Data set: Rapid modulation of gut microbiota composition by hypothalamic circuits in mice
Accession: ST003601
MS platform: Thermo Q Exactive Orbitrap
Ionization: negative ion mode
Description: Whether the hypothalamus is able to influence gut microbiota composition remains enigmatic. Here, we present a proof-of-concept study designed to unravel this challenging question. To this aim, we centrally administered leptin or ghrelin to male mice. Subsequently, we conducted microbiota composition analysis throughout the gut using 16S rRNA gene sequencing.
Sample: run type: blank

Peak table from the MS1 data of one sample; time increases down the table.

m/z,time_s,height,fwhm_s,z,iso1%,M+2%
125.9301,381,1.4e5,45,-,-,-
147.9642,381,1.0e5,77,-,-,-
514.2839,381,9.6e4,13,-,-,-
115.0162,381,8.7e4,84,-,-,-
122.9771,381,4.6e4,48,-,-,-
358.9378,381,4.1e4,109,-,-,-
288.9145,381,3.3e4,42,-,-,-
164.8402,381,3.3e4,77,-,-,-
119.0362,381,2.8e4,35,-,-,-
157.8732,381,2.5e4,16,-,-,-
134.0505,381,2.4e4,103,-,-,-
191.0210,381,2.2e4,39,-,-,-
266.9322,381,2.2e4,23,-,-,-
88.0046,384,1.1e5,93,-,-,-
182.9242,384,4.8e4,26,-,-,-
146.9840,384,3.5e4,45,-,-,-
166.0269,384,3.3e4,48,-,-,-
61.9906,384,2.8e4,32,-,-,-
141.0319,384,2.6e4,42,-,-,-
200.9557,384,2.6e4,26,-,-,-
401.8991,387,4.2e4,77,-,-,-
173.0099,387,3.2e4,55,-,-,-
192.0271,387,2.6e4,65,-,-,-
181.9386,390,9.0e4,145,-,-,-
140.0112,390,5.4e4,19,-,-,-
348.8693,390,4.1e4,81,-,-,-
187.0623,390,2.3e4,29,-,-,-
390.8539,394,3.6e4,29,-,-,-
388.9694,394,3.0e4,26,-,-,-
120.0215,394,3.0e4,32,-,-,-
127.9406,394,2.9e4,32,-,-,-
137.0419,394,2.5e4,19,-,-,-
146.9197,394,2.4e4,48,-,-,-
164.0477,397,1.4e5,84,-,-,-
186.8927,397,3.9e4,74,-,-,-
227.0425,397,3.0e4,45,-,-,-
450.2857,397,2.9e4,19,-,-,-
124.0085,397,2.3e4,16,-,-,-
167.0473,397,2.2e4,35,-,-,-
340.2040,397,2.2e4,23,-,-,-
